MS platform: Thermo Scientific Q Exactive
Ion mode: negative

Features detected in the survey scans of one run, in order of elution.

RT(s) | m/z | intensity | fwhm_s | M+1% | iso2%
696 | 112.104 | 5.3e4 | 6 | - | -
696 | 181.014 | 4.7e4 | 7 | - | -
696 | 278.064 | 4.7e4 | 8 | - | -
697 | 180.143 | 3.2e5 | 7 | - | -
697 | 108.022 | 1.9e5 | 7 | - | -
697 | 237.091 | 1.6e5 | 7 | - | -
697 | 495.228 | 1.5e5 | 6 | - | -
697 | 263.016 | 1.4e5 | 7 | - | -
697 | 165.019 | 1.4e5 | 11 | - | -
697 | 134.061 | 1.4e5 | 11 | - | -
697 | 223.025 | 1.3e5 | 6 | - | -
697 | 501.216 | 1.1e5 | 8 | - | -
697 | 132.030 | 9.8e4 | 7 | - | -
697 | 200.968 | 9.3e4 | 6 | - | -
697 | 182.009 | 8.6e4 | 10 | - | -
697 | 229.007 | 7.7e4 | 13 | - | -
697 | 156.121 | 7.3e4 | 8 | - | -
697 | 109.029 | 6.7e4 | 8 | - | -
697 | 354.032 | 6.5e4 | 8 | - | -
697 | 432.084 | 6.4e4 | 7 | - | -
697 | 136.007 | 5.8e4 | 7 | - | -
697 | 139.051 | 5.8e4 | 7 | - | -
697 | 403.025 | 5.8e4 | 6 | - | -
697 | 152.071 | 5.8e4 | 7 | - | -
697 | 199.097 | 5.7e4 | 14 | - | -
697 | 292.140 | 5.2e4 | 6 | - | -
697 | 313.931 | 5.1e4 | 4 | - | -
697 | 399.117 | 4.7e4 | 6 | - | -
697 | 443.197 | 4.5e4 | 6 | - | -
698 | 126.019 | 4.4e5 | 13 | - | -
698 | 334.137 | 3.0e5 | 8 | - | -
698 | 327.063 | 2.9e5 | 7 | - | -
698 | 199.055 | 2.8e5 | 20 | 25 | -
698 | 111.020 | 2.0e5 | 15 | - | -
698 | 232.038 | 1.9e5 | 8 | - | -
698 | 360.152 | 1.8e5 | 8 | - | -
698 | 221.951 | 1.7e5 | 10 | - | -
698 | 423.175 | 1.6e5 | 6 | - | -
698 | 182.057 | 1.3e5 | 7 | - | -
698 | 221.066 | 1.1e5 | 7 | - | -
698 | 108.029 | 1.0e5 | 15 | - | -
698 | 82.030 | 1.0e5 | 13 | - | -
698 | 336.134 | 9.4e4 | 8 | - | -
698 | 201.113 | 8.8e4 | 7 | - | -
698 | 112.937 | 8.3e4 | 10 | - | -
698 | 122.024 | 7.2e4 | 29 | - | -
698 | 426.072 | 7.1e4 | 6 | - | -
698 | 234.035 | 6.9e4 | 7 | - | -
698 | 96.960 | 5.9e4 | 6 | - | -
698 | 164.035 | 5.9e4 | 31 | - | -
698 | 206.010 | 5.8e4 | 6 | - | -
698 | 228.087 | 5.0e4 | 7 | - | -
698 | 183.974 | 4.5e4 | 7 | - | -
700 | 420.105 | 4.0e5 | 8 | 21 | -
700 | 271.004 | 1.9e5 | 6 | - | -
700 | 79.957 | 1.3e5 | 7 | - | -
700 | 313.119 | 1.2e5 | 13 | - | -
700 | 181.966 | 1.2e5 | 7 | - | -
700 | 560.165 | 7.2e4 | 7 | - | -
700 | 247.990 | 7.0e4 | 33 | - | -
700 | 425.007 | 5.9e4 | 7 | - | -
700 | 129.019 | 5.2e4 | 8 | - | -
700 | 105.019 | 5.1e4 | 7 | - | -
700 | 127.040 | 4.6e4 | 91 | - | -
700 | 172.098 | 4.6e4 | 15 | - | -
700 | 196.025 | 4.4e4 | 11 | - | -
700 | 110.025 | 4.3e4 | 21 | - | -
700 | 173.082 | 4.3e4 | 23 | - | -
700 | 485.089 | 4.2e4 | 18 | - | -
700 | 203.052 | 4.1e4 | 36 | - | -
701 | 281.107 | 2.7e5 | 14 | - | -
701 | 393.086 | 2.4e5 | 8 | 20 | 28
701 | 236.105 | 1.5e5 | 20 | - | -
701 | 258.083 | 1.2e5 | 18 | - | -
701 | 81.046 | 1.0e5 | 8 | - | -
701 | 125.035 | 8.2e4 | 10 | - | -
701 | 122.024 | 7.0e4 | 14 | - | -
701 | 225.051 | 6.8e4 | 15 | - | -
701 | 212.834 | 6.4e4 | 15 | - | -
701 | 146.082 | 5.1e4 | 11 | - | -
701 | 157.050 | 4.8e4 | 50 | - | -
701 | 193.025 | 3.9e4 | 17 | - | -
703 | 155.082 | 2.3e5 | 10 | - | -
703 | 233.150 | 2.0e5 | 11 | - | -
703 | 292.033 | 1.7e5 | 14 | - | -
703 | 349.091 | 1.3e5 | 10 | - | -
703 | 319.127 | 1.3e5 | 11 | - | -
703 | 236.096 | 1.0e5 | 15 | - | -
703 | 103.003 | 1.0e5 | 18 | - | -
703 | 215.837 | 9.4e4 | 41 | - | -
703 | 95.980 | 8.4e4 | 26 | - | -
703 | 297.145 | 7.2e4 | 7 | - | -
703 | 425.123 | 6.9e4 | 17 | - | -
703 | 331.118 | 6.7e4 | 10 | - | -
703 | 327.181 | 6.7e4 | 15 | - | -
703 | 235.181 | 6.7e4 | 27 | - | -
703 | 351.087 | 5.8e4 | 7 | - | -
703 | 132.045 | 5.7e4 | 21 | - | -
703 | 186.077 | 5.3e4 | 17 | - | -
703 | 534.151 | 5.0e4 | 13 | - | -
703 | 123.858 | 4.6e4 | 18 | - | -
703 | 309.171 | 4.0e4 | 14 | - | -
704 | 379.112 | 3.7e5 | 7 | - | -
704 | 156.064 | 2.3e5 | 14 | - | -
704 | 135.045 | 2.3e5 | 65 | - | -
704 | 76.970 | 2.0e5 | 27 | - | -
704 | 232.050 | 1.3e5 | 17 | - | -
704 | 315.113 | 1.2e5 | 8 | - | -
704 | 120.016 | 1.1e5 | 21 | - | -
704 | 192.061 | 1.1e5 | 8 | - | -
704 | 200.054 | 8.9e4 | 17 | - | -
704 | 137.892 | 8.8e4 | 26 | - | -
704 | 398.123 | 7.7e4 | 33 | - | -
704 | 100.933 | 7.4e4 | 14 | - | -
704 | 170.082 | 7.1e4 | 15 | - | -
704 | 220.971 | 6.3e4 | 15 | - | -
704 | 294.029 | 6.3e4 | 14 | - | -
704 | 352.093 | 6.1e4 | 7 | - | -
704 | 205.004 | 5.8e4 | 10 | - | -
704 | 320.028 | 5.1e4 | 38 | - | -
704 | 293.016 | 4.9e4 | 14 | - | -
704 | 119.976 | 4.9e4 | 14 | - | -
704 | 112.999 | 4.5e4 | 141 | - | -
704 | 200.023 | 4.1e4 | 18 | - | -
705 | 274.061 | 2.1e5 | 15 | - | -
705 | 254.106 | 1.8e5 | 13 | - | -
705 | 157.098 | 1.1e5 | 10 | - | -
705 | 238.067 | 1.1e5 | 17 | - | -
705 | 127.051 | 1.0e5 | 6 | - | -
705 | 132.900 | 9.5e4 | 26 | - | -
705 | 215.997 | 8.0e4 | 13 | - | -
705 | 415.067 | 6.9e4 | 11 | - | -
705 | 144.066 | 6.7e4 | 30 | - | -
705 | 214.833 | 6.4e4 | 14 | - | -
705 | 302.155 | 6.2e4 | 10 | - | -
705 | 236.052 | 6.2e4 | 6 | - | -
705 | 80.917 | 6.0e4 | 30 | - | -
705 | 329.152 | 5.6e4 | 18 | - | -
705 | 401.130 | 5.2e4 | 10 | - | -
705 | 263.082 | 5.2e4 | 18 | - | -
705 | 220.146 | 4.9e4 | 10 | - | -
705 | 217.029 | 4.6e4 | 16 | - | -
705 | 185.118 | 4.1e4 | 89 | - | -
707 | 173.056 | 4.5e5 | 7 | - | -
707 | 174.030 | 2.0e5 | 16 | - | -
707 | 135.894 | 2.0e5 | 27 | - | -
707 | 210.999 | 2.0e5 | 40 | - | -
707 | 92.928 | 1.6e5 | 17 | - | -
707 | 215.032 | 1.5e5 | 14 | - | -
707 | 99.926 | 1.3e5 | 24 | - | -
707 | 94.925 | 1.2e5 | 16 | - | -
707 | 356.171 | 9.8e4 | 23 | - | -
707 | 242.051 | 9.5e4 | 14 | - | -
707 | 148.040 | 9.5e4 | 37 | - | -
707 | 139.043 | 8.2e4 | 11 | - | -
707 | 214.048 | 8.1e4 | 13 | - | -
707 | 155.046 | 7.1e4 | 6 | - | -
707 | 260.007 | 7.0e4 | 11 | - | -
707 | 121.014 | 6.8e4 | 11 | - | -
707 | 379.091 | 6.2e4 | 13 | - | -
707 | 176.027 | 5.7e4 | 17 | - | -
707 | 295.125 | 5.6e4 | 10 | - | -
707 | 116.151 | 5.3e4 | 13 | - | -
707 | 352.213 | 5.3e4 | 14 | - | -
707 | 236.063 | 5.2e4 | 28 | - | -
707 | 397.101 | 4.4e4 | 8 | - | -
707 | 282.111 | 4.2e4 | 13 | - | -
707 | 289.108 | 4.1e4 | 6 | - | -
707 | 176.983 | 4.1e4 | 13 | - | -
707 | 218.103 | 4.0e4 | 23 | - | -
708 | 171.066 | 2.4e5 | 13 | - | -
708 | 116.058 | 1.5e5 | 10 | - | -
708 | 173.004 | 1.1e5 | 17 | - | -
708 | 116.091 | 1.1e5 | 11 | - | -
708 | 114.056 | 9.0e4 | 31 | - | -
708 | 127.076 | 8.6e4 | 17 | - | -
708 | 96.977 | 7.8e4 | 17 | - | -
708 | 185.081 | 6.7e4 | 16 | - | -
708 | 180.030 | 5.8e4 | 33 | - | -
708 | 72.009 | 5.5e4 | 110 | - | -
708 | 190.039 | 5.5e4 | 18 | - | -
708 | 304.039 | 5.1e4 | 14 | - | -
708 | 217.835 | 4.7e4 | 11 | - | -
710 | 172.958 | 4.0e5 | 20 | - | -
710 | 119.947 | 2.7e5 | 23 | - | -
710 | 222.015 | 2.0e5 | 23 | - | -
710 | 250.981 | 1.4e5 | 28 | - | -
710 | 262.028 | 5.6e4 | 16 | - | -
710 | 78.919 | 5.6e4 | 35 | - | -
710 | 210.015 | 5.3e4 | 21 | - | -
710 | 280.077 | 5.1e4 | 18 | - | -
710 | 173.957 | 4.2e4 | 17 | - | -
711 | 225.015 | 2.9e5 | 21 | 9 | -
711 | 210.931 | 1.7e5 | 20 | - | -
711 | 166.014 | 8.9e4 | 41 | - | -
711 | 195.906 | 7.3e4 | 17 | - | -
711 | 458.070 | 5.0e4 | 16 | - | -
712 | 154.947 | 2.2e5 | 20 | - | -
712 | 129.092 | 1.3e5 | 182 | - | -
712 | 183.004 | 8.8e4 | 47 | - | -
